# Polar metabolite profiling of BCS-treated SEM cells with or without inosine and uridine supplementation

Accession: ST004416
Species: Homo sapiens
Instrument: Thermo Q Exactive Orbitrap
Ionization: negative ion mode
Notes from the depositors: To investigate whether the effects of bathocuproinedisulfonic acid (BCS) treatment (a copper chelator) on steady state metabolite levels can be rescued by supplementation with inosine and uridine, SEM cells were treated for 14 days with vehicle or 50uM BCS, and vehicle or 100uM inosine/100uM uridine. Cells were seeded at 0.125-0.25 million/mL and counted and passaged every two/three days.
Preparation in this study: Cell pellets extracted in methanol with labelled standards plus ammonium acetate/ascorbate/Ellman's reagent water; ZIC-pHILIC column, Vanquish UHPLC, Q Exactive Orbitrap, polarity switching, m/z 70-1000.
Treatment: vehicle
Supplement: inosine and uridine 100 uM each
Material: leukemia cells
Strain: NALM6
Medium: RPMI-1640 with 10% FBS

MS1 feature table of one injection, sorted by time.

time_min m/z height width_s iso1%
2.89 111.010 5.6e5 23 -
2.89 426.994 3.8e5 8 -
2.89 340.963 2.8e5 8 -
2.89 256.046 2.5e5 9 -
2.89 127.005 2.2e5 36 -
2.89 172.099 2.1e5 7 -
2.89 225.011 1.8e5 12 -
2.89 341.957 1.4e5 5 -
2.93 170.011 9.1e5 14 -
2.93 426.975 4.9e5 7 -
2.93 144.960 3.9e5 13 -
2.93 96.970 3.3e5 53 -
2.95 854.887 1.5e6 14 -
2.95 152.973 1.1e6 16 -
2.95 340.953 9.7e5 22 -
2.96 274.985 1.8e6 15 -
2.96 430.928 1.5e6 22 -
2.96 378.987 1.4e6 23 -
2.98 818.972 1.7e6 29 36
2.98 82.996 1.3e6 10 -
2.98 212.966 7.3e5 9 -
2.98 139.965 5.2e5 13 -
2.98 98.991 3.1e5 8 -
3.00 339.961 9.9e5 16 -
3.00 190.971 8.1e5 6 -
3.00 106.737 5.2e5 12 -
3.00 87.996 4.3e5 5 -
3.00 260.923 3.9e5 14 -
3.02 155.964 5.7e5 11 -
3.02 384.943 5.0e5 14 -
3.02 80.980 4.7e5 7 -
3.04 156.967 1.1e6 13 -
3.04 110.994 6.1e5 5 -
3.06 293.968 1.4e6 21 -
3.08 94.996 1.5e6 9 -
3.08 152.985 1.2e6 14 -
3.08 721.159 8.2e5 15 -
3.10 170.959 1.6e6 32 -
3.10 707.143 8.3e5 13 -
3.10 109.988 8.2e5 10 -
